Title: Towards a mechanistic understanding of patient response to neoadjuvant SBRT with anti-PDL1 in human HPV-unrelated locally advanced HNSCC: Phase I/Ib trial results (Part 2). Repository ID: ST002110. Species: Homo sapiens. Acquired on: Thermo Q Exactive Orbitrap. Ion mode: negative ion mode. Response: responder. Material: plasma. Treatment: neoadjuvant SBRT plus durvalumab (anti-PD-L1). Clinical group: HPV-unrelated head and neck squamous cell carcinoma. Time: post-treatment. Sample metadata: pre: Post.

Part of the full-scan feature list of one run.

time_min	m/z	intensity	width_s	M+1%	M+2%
3.08	114.008	1.1e5	7	-	-
3.08	172.014	2.5e4	4	-	-
3.08	236.057	2.4e4	13	-	-
3.08	129.045	2.4e4	18	-	-
3.08	212.021	2.3e4	10	-	-
3.08	173.070	2.0e4	7	-	-
3.08	147.049	2.0e4	3	-	-
3.08	417.340	4.0e4	3	-	-
3.08	151.014	2.0e4	7	-	-
3.09	157.027	3.4e4	7	-	-
3.09	337.311	2.6e4	3	-	-
3.10	291.210	3.9e4	2	-	-
3.10	122.022	2.8e4	2	-	-
3.10	109.027	2.5e4	10	-	-
3.10	186.054	2.2e4	7	-	-
3.11	198.065	1.9e4	3	-	-
3.12	537.488	1.0e5	2	39	-
3.12	134.893	1.4e5	5	-	-
3.12	509.361	4.3e4	16	-	-
3.12	168.056	2.7e4	4	-	-
3.12	265.059	2.7e4	2	-	-
3.12	247.048	2.6e4	4	-	-
3.12	277.095	2.6e4	11	-	-
3.12	199.081	2.1e4	5	-	-
3.13	136.890	5.4e4	12	-	-
3.13	381.173	3.4e4	1	-	-
3.13	215.104	2.8e4	15	-	-
3.13	262.048	2.3e4	3	-	-
3.14	231.042	2.5e4	8	-	-
3.14	400.297	5.8e4	2	-	-
3.14	415.307	4.4e4	1	-	-
3.14	232.037	3.4e4	50	-	-
3.14	226.061	3.3e4	2	-	-
3.14	379.296	3.2e4	1	-	-
3.14	174.053	3.0e4	7	-	-
3.14	249.064	2.9e4	14	-	-
3.14	278.116	2.6e4	10	-	-
3.14	239.032	2.5e4	2	-	-
3.14	203.068	2.2e4	2	-	-
3.14	199.045	2.0e4	4	-	-
3.14	176.093	2.0e4	4	-	-
3.15	236.032	2.4e4	6	-	-
3.15	255.064	2.2e4	14	-	-
3.16	250.048	4.3e4	42	-	-
3.16	173.029	2.4e4	12	-	-
3.16	205.026	2.4e4	4	-	-
3.16	181.015	2.4e4	5	-	-
3.16	170.071	2.4e4	6	-	-
3.16	194.010	1.8e4	4	-	-
3.17	107.036	9.0e4	14	-	-
3.17	127.016	3.0e4	5	-	-
3.17	275.080	2.9e4	14	-	-
3.17	214.060	2.3e4	3	-	-
3.17	291.111	2.3e4	7	-	-
3.17	180.018	2.1e4	5	-	-
3.17	173.070	2.0e4	4	-	-
3.17	278.080	2.0e4	3	-	-
3.17	114.008	1.1e5	7	-	-
3.17	96.055	1.0e5	54	-	-
3.17	162.053	2.6e4	11	-	-
3.18	217.047	2.7e4	28	-	-
3.18	276.100	2.5e4	4	-	-
3.19	265.148	2.6e4	14	-	-
3.19	127.015	2.6e4	2	-	-
3.19	214.048	1.9e4	5	-	-
3.21	122.022	2.5e4	3	-	-
3.21	215.057	2.0e4	7	-	-
3.23	802.560	4.3e4	8	-	-
3.23	520.393	3.1e4	7	-	-
3.23	109.027	2.8e4	13	-	-
3.23	249.064	2.7e4	6	-	-
3.23	277.095	2.7e4	5	-	-
3.23	198.029	2.7e4	21	-	-
3.23	116.011	2.1e4	3	-	-
3.23	127.016	3.0e4	6	-	-
3.23	126.008	2.5e4	7	-	-
3.23	114.018	2.3e4	12	-	-
3.23	166.025	2.1e4	5	-	-
3.24	143.018	3.5e4	43	-	-
3.24	88.005	2.2e4	7	-	-
3.24	149.034	4.4e4	42	-	-
3.24	168.019	3.1e4	19	-	-
3.24	231.063	2.8e4	22	-	-
3.24	172.014	2.6e4	4	-	-
3.24	152.009	2.5e4	5	-	-
3.24	136.998	2.4e4	5	-	-
3.24	110.023	2.2e4	11	-	-
3.24	139.014	2.2e4	6	-	-
3.24	87.007	2.1e4	6	-	-
3.25	96.008	1.2e5	35	-	-
3.25	114.008	1.2e5	3	-	-
3.25	174.049	2.9e4	4	-	-
3.25	178.036	2.6e4	10	-	-
3.25	238.073	2.6e4	3	-	-
3.25	141.029	2.6e4	12	-	-
3.25	100.022	2.3e4	7	-	-
3.25	191.020	2.2e4	6	-	-
3.25	168.056	2.1e4	3	-	-
3.26	176.093	2.8e4	6	-	-
3.26	191.093	2.4e4	7	-	-
